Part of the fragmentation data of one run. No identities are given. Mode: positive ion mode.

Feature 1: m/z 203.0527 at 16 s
[85.0241,129]
[111.0254,159]
[143.0147,135]
[144.1000,362]
[147.0309,180]
[153.0339,156]
[155.0214,173]
[161.0323,149]
[178.0282,125]
[182.0408,146]
[185.0277,122]
[192.0551,403]
[201.0589,250]
[203.0516,999]

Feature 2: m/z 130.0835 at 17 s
[84.0414,22]
[84.0762,238]
[85.0800,17]
[102.0857,12]
[114.0054,23]
[114.0894,17]
[118.9427,14]
[130.0837,999]

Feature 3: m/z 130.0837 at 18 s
[84.0394,121]
[84.0787,108]
[111.0105,28]
[112.0795,35]
[130.0837,999]

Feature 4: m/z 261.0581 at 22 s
[91.0516,73]
[123.0496,70]
[127.0376,77]
[157.0442,73]
[176.0655,80]
[178.0257,77]
[193.9420,80]
[198.9666,102]
[205.0255,95]
[215.0230,66]
[216.0188,88]
[243.1652,110]
[244.0845,80]
[261.0612,999]

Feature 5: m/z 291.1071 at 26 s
[115.0140,51]
[150.9953,90]
[154.9414,93]
[183.0013,125]
[185.0373,80]
[199.0031,45]
[203.9677,58]
[218.8657,61]
[223.0186,55]
[242.0731,129]
[248.0415,80]
[273.0640,87]
[275.2601,51]
[291.1052,999]

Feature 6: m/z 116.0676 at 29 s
[75.0222,241]
[93.0304,315]
[116.0696,999]

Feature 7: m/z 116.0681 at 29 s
[75.0208,999]
[93.0321,590]
[96.0299,108]
[102.0119,112]
[116.0680,864]

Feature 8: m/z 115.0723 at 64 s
[79.0507,52]
[90.9432,118]
[97.0627,711]
[98.0555,89]
[100.9343,83]
[105.0172,52]
[108.9538,121]
[115.0721,999]

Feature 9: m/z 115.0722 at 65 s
[88.0721,39]
[90.9427,71]
[97.0609,776]
[115.0725,999]

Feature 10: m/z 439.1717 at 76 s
[134.0622,83]
[148.0593,121]
[160.0735,665]
[190.0414,112]
[192.1221,86]
[232.0911,86]
[234.9930,81]
[275.1187,164]
[366.9247,107]
[396.1339,112]
[408.0912,124]
[437.1078,86]
[437.1682,222]
[439.1757,999]

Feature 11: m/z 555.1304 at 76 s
[136.0761,57]
[207.1029,67]
[219.0640,72]
[240.9971,63]
[249.1088,55]
[251.1866,59]
[305.9643,55]
[367.0422,63]
[379.1656,63]
[384.9120,61]
[393.0819,217]
[453.0266,72]
[537.1311,65]
[555.1348,999]

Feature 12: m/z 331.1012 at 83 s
[92.0511,106]
[105.0303,999]
[106.0318,201]
[116.9862,103]
[123.0413,198]
[137.0458,103]
[147.0304,122]
[174.9683,129]
[182.0465,122]
[191.0674,129]
[239.0229,106]
[251.0904,125]
[297.0592,300]
[331.1000,350]

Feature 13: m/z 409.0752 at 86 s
[136.0602,50]
[177.0544,182]
[178.0570,79]
[189.0360,57]
[199.0350,79]
[200.0307,50]
[233.0221,398]
[235.9606,57]
[271.0291,52]
[294.9882,81]
[358.9905,61]
[379.9829,59]
[407.0321,61]
[409.0780,999]

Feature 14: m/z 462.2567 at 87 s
[89.0570,53]
[133.0838,97]
[177.0512,50]
[177.1115,43]
[283.1765,999]
[284.1771,78]
[462.2573,152]

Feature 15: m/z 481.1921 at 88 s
[147.0633,61]
[169.0640,56]
[177.0560,235]
[191.0497,93]
[253.9876,54]
[257.0462,63]
[278.1032,54]
[319.1362,342]
[356.7205,68]
[394.9792,65]
[398.0314,61]
[427.1626,70]
[479.1696,68]
[481.1928,999]

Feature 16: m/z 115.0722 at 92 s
[97.0594,567]
[109.0087,122]
[115.0712,999]

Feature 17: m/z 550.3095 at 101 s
[89.0548,80]
[117.0877,72]
[133.0830,259]
[227.9264,37]
[265.1635,39]
[283.1741,71]
[371.1501,35]
[371.2278,999]
[372.2341,152]
[373.2347,64]
[393.2141,73]
[447.0605,37]
[526.9935,56]
[550.3068,545]

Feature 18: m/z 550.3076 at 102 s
[89.0559,184]
[133.0845,125]
[177.1063,117]
[221.1398,31]
[371.1338,33]
[371.2283,999]
[372.2328,340]
[425.0450,36]
[550.3035,579]

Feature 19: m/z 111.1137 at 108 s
[83.0805,126]
[86.9995,176]
[87.9965,76]
[96.0057,82]
[99.0168,73]
[111.1147,999]

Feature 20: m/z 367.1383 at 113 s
[126.9963,86]
[131.0780,67]
[161.1307,82]
[168.0663,86]
[169.1098,78]
[171.1398,121]
[177.0533,204]
[205.1781,71]
[263.1292,474]
[265.1231,94]
[305.1379,223]
[323.1476,94]
[365.1781,67]
[367.1391,999]

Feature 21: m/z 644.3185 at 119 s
[132.0779,153]
[140.0727,153]
[291.9746,204]
[366.9823,187]
[414.1602,176]
[438.0804,204]
[438.9821,159]
[443.1562,199]
[566.6232,182]
[585.1960,170]
[629.1522,159]
[640.7243,176]
[641.2637,284]
[644.3167,999]

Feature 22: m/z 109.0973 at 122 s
[91.0859,95]
[95.0089,114]
[109.0963,999]

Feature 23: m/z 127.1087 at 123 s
[81.0300,89]
[109.0603,141]
[109.0983,999]
[127.1101,999]

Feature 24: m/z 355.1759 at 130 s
[108.0123,125]
[127.0406,162]
[153.0549,62]
[163.0326,92]
[219.1012,79]
[233.0460,71]
[247.0695,75]
[257.0876,175]
[289.1518,146]
[298.8929,100]
[301.2249,67]
[302.9479,92]
[321.0373,117]
[355.1728,999]

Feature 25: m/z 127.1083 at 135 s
[81.0625,117]
[84.9523,44]
[109.0977,999]
[127.1090,118]

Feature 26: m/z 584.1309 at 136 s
[115.0359,466]
[242.1247,353]
[313.0717,721]
[314.0719,346]
[335.0497,436]
[365.0623,481]
[387.0347,511]
[388.0450,353]
[405.0365,398]
[405.0550,360]
[437.0931,488]
[455.0942,511]
[518.1056,346]
[584.1339,999]

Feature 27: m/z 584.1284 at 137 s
[233.0751,411]
[270.0945,252]
[278.9900,344]
[282.0201,260]
[313.0671,344]
[337.0738,294]
[365.0737,285]
[387.0405,386]
[405.0482,344]
[455.0901,344]
[455.1141,353]
[456.1028,420]
[565.1473,781]
[584.1306,999]

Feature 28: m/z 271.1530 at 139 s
[117.0467,39]
[141.9601,71]
[173.0143,43]
[191.0186,50]
[193.1243,35]
[204.0549,84]
[229.0914,43]
[240.0644,65]
[247.0817,82]
[249.9333,76]
[252.0910,69]
[269.1296,41]
[271.1539,999]

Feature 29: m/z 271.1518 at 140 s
[121.0985,26]
[158.9927,32]
[171.0263,32]
[181.0457,26]
[185.9483,31]
[206.9895,46]
[207.0184,28]
[207.1210,29]
[219.0076,29]
[225.9972,27]
[230.9925,47]
[238.0806,32]
[266.9664,29]
[271.1542,999]

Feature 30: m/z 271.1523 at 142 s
[112.9853,62]
[149.0104,55]
[211.0733,55]
[215.0638,81]
[220.8585,75]
[228.0299,111]
[234.0670,98]
[262.0326,68]
[271.1518,999]

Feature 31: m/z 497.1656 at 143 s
[107.0811,38]
[127.0404,37]
[137.0771,40]
[154.0091,50]
[180.1423,44]
[183.1373,38]
[191.1455,54]
[197.0424,42]
[225.0678,54]
[263.0768,80]
[275.1434,45]
[360.1530,54]
[495.1982,70]
[497.1644,999]

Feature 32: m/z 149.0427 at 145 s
[75.0211,271]
[93.0324,121]
[113.9553,224]
[116.9967,196]
[130.0026,205]
[131.9267,196]
[131.9836,149]
[134.9400,149]
[149.0465,999]

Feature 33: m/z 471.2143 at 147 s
[85.0263,139]
[99.0374,142]
[105.0307,131]
[160.0748,525]
[201.0799,128]
[225.1467,142]
[239.0545,98]
[306.0912,124]
[385.1315,113]
[399.6645,146]
[449.0964,106]
[449.1364,142]
[468.9862,117]
[471.2172,999]

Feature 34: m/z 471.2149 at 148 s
[147.9955,56]
[160.0754,216]
[177.0059,65]
[177.0501,56]
[219.0259,93]
[225.1485,78]
[293.1392,58]
[315.2032,56]
[370.9069,56]
[382.0215,58]
[426.1508,123]
[449.0949,101]
[469.2614,80]
[471.2143,999]

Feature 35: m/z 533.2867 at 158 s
[129.1025,96]
[145.0983,96]
[147.1143,124]
[160.0740,432]
[161.0761,113]
[172.0635,106]
[205.1387,96]
[207.0623,156]
[229.0353,128]
[451.0132,149]
[487.1118,103]
[518.9997,110]
[531.2433,184]
[533.2864,999]

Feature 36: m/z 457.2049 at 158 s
[149.0055,72]
[179.0478,61]
[196.0586,59]
[235.1025,56]
[253.0273,96]
[281.0951,91]
[298.1398,166]
[298.1730,56]
[299.1219,70]
[300.1157,73]
[314.3871,56]
[348.9520,63]
[423.1048,59]
[457.2076,999]

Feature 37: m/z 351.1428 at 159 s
[126.9975,424]
[147.0420,37]
[207.1277,41]
[247.1308,743]
[248.1349,123]
[261.0609,41]
[265.1362,380]
[266.1299,80]
[288.1619,34]
[289.2099,47]
[296.3289,53]
[328.9850,37]
[349.1824,65]
[351.1431,999]

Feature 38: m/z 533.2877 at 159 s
[109.0968,68]
[115.0561,63]
[121.0979,53]
[149.0954,74]
[160.0748,218]
[161.1314,55]
[205.1383,114]
[207.0657,171]
[269.0020,55]
[277.0153,53]
[299.0147,91]
[376.1432,55]
[439.0669,61]
[533.2832,999]

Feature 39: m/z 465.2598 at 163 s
[128.9628,127]
[147.0461,75]
[149.0915,75]
[160.0741,250]
[197.1574,85]
[243.1277,124]
[257.0860,98]
[286.0467,114]
[301.0730,107]
[328.1261,75]
[328.9056,120]
[401.0623,85]
[420.1965,176]
[465.2604,999]

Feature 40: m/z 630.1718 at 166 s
[129.0515,94]
[147.0637,104]
[153.0175,148]
[177.0539,192]
[195.0289,57]
[303.0886,999]
[304.0911,141]
[331.1002,57]
[377.0532,86]
[395.0655,96]
[449.1470,131]
[465.1403,202]
[476.1176,290]
[630.1756,230]

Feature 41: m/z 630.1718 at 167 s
[85.0238,122]
[129.0509,145]
[147.0646,88]
[153.0156,149]
[177.0528,87]
[303.0869,999]
[304.0932,180]
[331.0997,89]
[377.0525,89]
[395.0665,88]
[449.1462,226]
[465.1397,312]
[476.1172,490]
[630.1688,251]

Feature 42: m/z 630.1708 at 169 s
[85.0246,122]
[177.0510,134]
[301.0720,350]
[302.0749,106]
[303.0876,999]
[304.0847,109]
[345.0975,103]
[360.0186,124]
[396.0677,107]
[449.1499,154]
[465.1375,281]
[476.1167,137]
[477.1216,105]
[630.1796,107]

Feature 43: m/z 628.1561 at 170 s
[137.0595,111]
[286.0505,290]
[301.0735,999]
[302.0742,353]
[303.0871,428]
[321.0236,111]
[324.0526,120]
[345.1198,108]
[371.7993,102]
[375.0437,308]
[463.1288,362]
[465.1426,185]
[474.0959,126]
[609.1852,260]

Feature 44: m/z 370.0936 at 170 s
[185.0061,183]
[189.0043,129]
[225.9691,143]
[241.9948,158]
[282.2828,153]
[286.0434,158]
[301.0413,267]
[301.0706,999]
[302.0708,153]
[324.8086,153]
[325.0784,148]
[325.1498,153]
[349.0783,139]
[368.2140,148]

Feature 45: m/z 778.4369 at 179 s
[127.0442,74]
[141.0990,106]
[159.0775,61]
[169.0952,67]
[175.0343,49]
[237.1315,95]
[298.1654,73]
[306.1942,122]
[316.1534,49]
[319.2165,46]
[335.1937,74]
[750.4275,84]
[761.4280,69]
[778.4386,999]

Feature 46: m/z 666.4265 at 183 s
[89.0537,212]
[103.0708,186]
[140.0667,141]
[177.0518,124]
[221.1357,178]
[235.1000,102]
[330.1133,87]
[382.2178,102]
[474.1677,203]
[615.2477,200]
[617.2523,104]
[647.2824,189]
[649.3868,299]
[666.4351,999]

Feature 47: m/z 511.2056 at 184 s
[135.0646,155]
[187.1332,126]
[191.0808,241]
[207.0639,216]
[277.2462,114]
[324.1713,135]
[351.2882,171]
[358.1624,147]
[367.1678,130]
[435.2713,167]
[462.0938,114]
[477.2015,130]
[478.1993,147]
[494.1802,999]

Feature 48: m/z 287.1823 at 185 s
[105.0672,57]
[150.0527,84]
[171.0116,35]
[177.0116,70]
[222.9054,70]
[224.0474,62]
[239.1418,67]
[241.1314,57]
[243.1607,62]
[284.1023,30]
[287.1844,999]

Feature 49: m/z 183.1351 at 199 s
[90.9445,205]
[108.9512,82]
[113.9531,74]
[115.9468,135]
[121.0638,94]
[131.9711,213]
[141.9549,119]
[156.1373,70]
[159.9668,151]
[165.0188,115]
[168.0709,111]
[177.9781,131]
[183.1323,999]

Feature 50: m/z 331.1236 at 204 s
[117.0596,43]
[144.0422,58]
[146.0120,43]
[147.0277,55]
[149.0563,127]
[177.0477,51]
[178.0788,67]
[195.0186,64]
[196.0741,56]
[211.9419,66]
[219.0181,56]
[250.0955,292]
[314.1377,77]
[331.1243,999]

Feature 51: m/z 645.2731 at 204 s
[134.1060,51]
[178.1205,46]
[265.1015,60]
[331.1191,108]
[349.9964,46]
[358.1478,55]
[361.1622,46]
[377.2392,44]
[459.1536,44]
[488.2298,44]
[538.1866,44]
[587.8742,44]
[642.9187,48]
[645.2756,999]

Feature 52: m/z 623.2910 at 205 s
[147.1135,74]
[172.1199,41]
[207.1348,45]
[281.1745,999]
[282.1797,237]
[286.0629,54]
[293.0748,38]
[299.0861,38]
[299.1883,71]
[312.1320,54]
[359.9823,39]
[443.2392,57]
[558.7107,41]
[585.2827,51]

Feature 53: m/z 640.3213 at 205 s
[137.0621,75]
[159.0853,71]
[161.1305,80]
[190.1319,69]
[207.0630,109]
[207.1393,151]
[270.0894,62]
[281.1730,999]
[282.1786,198]
[316.0629,122]
[379.6941,60]
[460.1303,67]
[461.2424,104]
[483.2292,100]

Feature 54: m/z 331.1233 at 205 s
[95.0820,103]
[105.0337,129]
[149.0098,103]
[149.0579,206]
[151.0402,77]
[250.1067,280]
[281.0962,77]
[285.0235,135]
[286.0634,84]
[287.1122,119]
[299.1193,148]
[320.0169,100]
[322.1190,84]
[331.1233,999]

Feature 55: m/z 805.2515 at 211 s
[149.0511,99]
[153.0160,295]
[153.0564,125]
[179.0276,141]
[195.0629,417]
[207.0676,102]
[211.1117,104]
[495.1313,110]
[497.1430,999]
[498.1486,329]
[499.1639,130]
[521.1393,284]
[521.1935,120]
[667.2278,112]

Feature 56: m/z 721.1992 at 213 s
[119.0471,119]
[147.0432,116]
[175.0074,51]
[175.0406,200]
[207.0639,999]
[208.0670,118]
[256.1045,61]
[293.1932,59]
[316.0567,51]
[317.0595,51]
[341.9587,51]
[382.0759,66]
[507.2245,59]
[657.2938,59]

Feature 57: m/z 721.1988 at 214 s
[95.0469,37]
[147.0417,60]
[151.0769,37]
[175.0362,262]
[207.0641,999]
[208.0717,127]
[223.1358,45]
[269.0979,39]
[287.0520,47]
[316.0562,56]
[317.1470,49]
[381.2316,39]
[384.9695,39]
[601.4961,37]

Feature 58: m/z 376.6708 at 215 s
[175.1485,121]
[208.1571,109]
[297.0897,132]
[310.1490,106]
[330.1393,121]
[331.1373,109]
[340.6591,98]
[341.1578,94]
[354.6618,313]
[355.1555,185]
[356.1334,106]
[363.1140,109]
[374.7403,98]
[376.6691,999]

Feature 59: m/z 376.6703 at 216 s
[205.0675,64]
[234.9805,68]
[242.0516,57]
[243.0960,70]
[288.1287,52]
[292.1255,52]
[302.1383,51]
[306.1439,52]
[313.6638,56]
[340.6626,130]
[354.6571,168]
[363.1863,52]
[367.6661,59]
[376.6678,999]

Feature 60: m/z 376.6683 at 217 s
[97.0636,54]
[149.0062,54]
[174.9887,62]
[177.0517,93]
[250.1237,65]
[253.0714,37]
[258.1001,56]
[330.9146,42]
[349.6704,73]
[354.6597,260]
[355.1490,68]
[376.6693,999]

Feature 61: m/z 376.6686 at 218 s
[136.0704,101]
[188.0580,101]
[200.0755,118]
[225.1193,101]
[244.0809,118]
[266.0749,75]
[273.0687,88]
[326.1438,82]
[340.6551,85]
[341.6594,98]
[354.6520,434]
[355.1547,114]
[363.1476,82]
[376.6653,999]

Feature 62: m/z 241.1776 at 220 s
[123.0764,57]
[159.9572,54]
[164.0687,44]
[176.9915,57]
[197.0194,78]
[216.9681,57]
[217.0447,84]
[219.0903,74]
[221.0344,71]
[241.1796,999]

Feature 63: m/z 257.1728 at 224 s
[105.0344,70]
[139.1128,70]
[143.0417,93]
[149.0086,124]
[171.1036,89]
[212.9608,50]
[224.0549,70]
[229.9628,85]
[232.9171,85]
[255.1664,46]
[257.1731,999]

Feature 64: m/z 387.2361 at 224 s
[87.0382,733]
[144.0663,999]
[198.0381,933]
[237.0048,766]
[250.9772,733]
[274.8849,933]
[295.0302,500]
[301.0540,999]
[303.1092,733]
[312.8487,500]
[338.8705,966]
[340.0178,566]
[373.1361,900]
[385.2267,466]

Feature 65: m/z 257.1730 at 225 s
[133.0871,70]
[177.0013,42]
[194.9669,56]
[198.0253,42]
[214.0274,76]
[230.9575,101]
[257.1729,999]

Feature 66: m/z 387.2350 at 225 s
[132.9903,65]
[203.1130,65]
[225.1031,79]
[226.9944,65]
[239.1475,56]
[271.1227,70]
[323.0142,76]
[328.1157,76]
[331.0806,73]
[349.2045,59]
[371.2318,79]
[373.8501,59]
[377.1507,79]
[387.2362,999]

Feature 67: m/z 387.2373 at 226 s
[199.8867,65]
[205.0660,65]
[207.0632,83]
[239.1853,72]
[247.7768,134]
[269.1314,69]
[320.9909,80]
[341.1258,80]
[347.0734,116]
[350.0440,65]
[356.0864,83]
[368.0878,72]
[371.1098,116]
[387.2414,999]

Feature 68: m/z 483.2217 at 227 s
[83.0163,65]
[217.1593,57]
[251.1442,65]
[281.1746,68]
[283.1061,60]
[312.9663,68]
[356.9136,57]
[361.3256,104]
[379.8266,68]
[388.9150,60]
[435.7561,96]
[462.7325,65]
[464.2018,65]
[483.2191,999]

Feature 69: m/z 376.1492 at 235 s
[109.0600,60]
[109.1006,52]
[130.0652,199]
[170.0585,142]
[175.1295,64]
[207.9326,62]
[238.0666,60]
[252.1085,78]
[254.0571,56]
[306.1461,62]
[323.1060,66]
[357.6806,84]
[358.1960,70]
[376.1514,999]

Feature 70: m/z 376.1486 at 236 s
[130.0609,278]
[170.0188,81]
[171.0350,67]
[175.0660,62]
[222.0706,152]
[223.0729,59]
[279.1185,67]
[284.1250,84]
[299.0988,84]
[309.0802,84]
[329.1064,90]
[367.1453,70]
[374.0662,76]
[376.1489,999]

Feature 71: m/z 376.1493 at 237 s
[130.0611,91]
[163.0343,88]
[170.0552,212]
[217.1003,88]
[263.0887,132]
[270.9432,194]
[279.0017,110]
[313.0635,77]
[332.9915,110]
[334.9799,110]
[359.0785,80]
[368.1605,77]
[368.2268,91]
[376.1492,999]

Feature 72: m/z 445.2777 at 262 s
[107.0790,79]
[169.0169,115]
[204.9822,73]
[234.9550,109]
[300.0842,69]
[313.1438,99]
[316.9253,89]
[350.8797,76]
[352.9427,73]
[355.0174,69]
[403.0540,69]
[405.1475,79]
[430.1010,96]
[445.2781,999]

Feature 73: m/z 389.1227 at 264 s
[174.9238,54]
[179.0483,54]
[253.1566,60]
[270.1419,56]
[289.0614,48]
[301.1329,48]
[329.0343,73]
[329.9865,46]
[359.0812,536]
[360.0859,62]
[362.1087,69]
[374.1075,85]
[385.0028,46]
[389.1269,999]

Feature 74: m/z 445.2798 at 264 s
[208.8988,79]
[236.9758,79]
[246.9183,83]
[322.8875,79]
[331.1499,79]
[334.9610,109]
[339.2042,71]
[388.0860,71]
[390.1288,75]
[392.0440,86]
[395.1598,128]
[426.2986,75]
[435.0443,116]
[445.2828,999]

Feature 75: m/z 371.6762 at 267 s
[195.0986,60]
[211.1095,74]
[223.1115,62]
[236.0655,60]
[284.1139,74]
[305.1015,64]
[327.6502,103]
[336.1740,72]
[349.1685,68]
[349.6632,179]
[353.6711,122]
[362.6725,109]
[367.1689,60]
[371.6765,999]

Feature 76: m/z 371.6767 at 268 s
[140.0766,121]
[170.9997,131]
[175.0437,187]
[182.1236,126]
[197.0198,121]
[240.9030,141]
[247.0711,121]
[266.9236,121]
[299.1425,156]
[315.0872,151]
[335.6644,116]
[349.6669,368]
[351.6626,121]
[371.6752,999]

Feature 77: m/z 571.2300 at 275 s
[81.0644,49]
[105.0659,49]
[117.0662,170]
[127.0358,103]
[131.0820,54]
[159.1126,229]
[177.1245,113]
[323.1732,316]
[324.1837,169]
[353.1469,51]
[371.1551,53]
[526.5070,139]
[569.3226,45]
[571.2301,999]

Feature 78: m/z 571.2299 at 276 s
[99.0419,50]
[117.0680,112]
[131.0835,72]
[147.0500,90]
[159.1143,117]
[177.1272,109]
[250.0956,57]
[323.1739,413]
[324.1946,60]
[336.1278,52]
[526.4995,90]
[527.9018,68]
[569.2975,279]
[571.2266,999]

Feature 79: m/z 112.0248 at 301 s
[88.9494,73]
[90.9447,134]
[93.0168,737]
[97.0037,129]
[99.0143,168]
[103.0764,142]
[107.0082,82]
[107.9617,112]
[112.0231,999]

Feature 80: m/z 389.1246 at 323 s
[121.0626,57]
[264.0901,57]
[279.0471,81]
[285.0781,103]
[297.0727,55]
[314.3848,69]
[316.0408,60]
[329.1335,65]
[331.0789,57]
[341.0657,86]
[343.1017,74]
[345.0856,65]
[356.0815,108]
[389.1281,999]

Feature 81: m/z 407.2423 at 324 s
[107.0820,87]
[150.0571,77]
[219.0799,91]
[227.1255,101]
[294.0997,104]
[302.9319,87]
[306.1238,118]
[344.9674,94]
[348.9178,104]
[360.9448,87]
[367.0993,91]
[371.9446,104]
[405.2336,124]
[407.2413,999]

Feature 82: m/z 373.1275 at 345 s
[135.0433,74]
[145.0673,128]
[168.0098,74]
[183.0282,92]
[194.0289,145]
[213.1451,142]
[246.9829,96]
[287.0580,99]
[289.0737,85]
[298.9321,92]
[328.0433,96]
[343.0847,595]
[344.0842,113]
[373.1329,999]

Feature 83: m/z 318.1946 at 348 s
[107.0810,526]
[135.0771,475]
[149.0143,83]
[163.0717,412]
[164.0787,142]
[167.1042,306]
[181.1218,805]
[182.1296,88]
[195.1038,182]
[209.1210,160]
[241.1446,619]
[242.1547,126]
[269.1412,999]
[270.1422,130]

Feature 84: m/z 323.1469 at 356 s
[172.8848,63]
[182.9504,115]
[203.9441,80]
[229.0916,101]
[244.9160,111]
[278.0634,42]
[323.1493,999]

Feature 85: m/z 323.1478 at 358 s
[199.0800,82]
[228.9605,66]
[239.9130,98]
[246.9857,63]
[253.0621,38]
[258.9557,63]
[278.9308,54]
[314.0527,82]
[321.1020,76]
[323.1464,999]

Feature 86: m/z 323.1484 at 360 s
[148.0857,61]
[167.0276,76]
[194.9132,103]
[256.9763,97]
[285.0566,88]
[293.9212,46]
[297.1182,55]
[304.0034,42]
[323.1489,999]

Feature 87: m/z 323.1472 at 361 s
[228.9763,92]
[229.9807,112]
[230.8950,63]
[234.9895,175]
[250.9363,102]
[270.1489,145]
[270.8803,63]
[312.8735,87]
[321.1489,53]
[323.1451,999]

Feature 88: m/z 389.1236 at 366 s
[205.0894,116]
[223.0658,66]
[225.0531,91]
[277.9064,91]
[282.8355,62]
[310.0784,91]
[325.0863,95]
[331.0828,83]
[337.2124,112]
[341.0668,137]
[342.0732,108]
[359.0821,493]
[374.0964,108]
[389.1273,999]

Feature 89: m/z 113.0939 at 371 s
[90.9428,118]
[92.9463,50]
[93.0189,173]
[95.0837,144]
[97.0267,97]
[98.9779,94]
[99.0160,277]
[100.9367,68]
[100.9884,65]
[110.9618,73]
[113.0919,999]

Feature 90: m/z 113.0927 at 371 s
[84.0086,82]
[90.9437,82]
[93.0149,101]
[95.0795,221]
[113.0925,999]

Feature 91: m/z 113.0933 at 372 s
[85.0940,140]
[89.9437,43]
[90.9447,101]
[93.0162,316]
[95.0812,144]
[99.0181,125]
[107.0124,121]
[110.0132,101]
[113.0932,999]

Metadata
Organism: Citrus sinensis
Mass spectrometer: maXis 4G
Study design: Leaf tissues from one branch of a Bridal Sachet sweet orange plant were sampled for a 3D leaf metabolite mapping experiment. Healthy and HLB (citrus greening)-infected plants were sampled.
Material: leaf
Extract: ethanol (100%)
Study: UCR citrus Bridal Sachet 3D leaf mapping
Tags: citrus, orange, HLB, greening, leaf
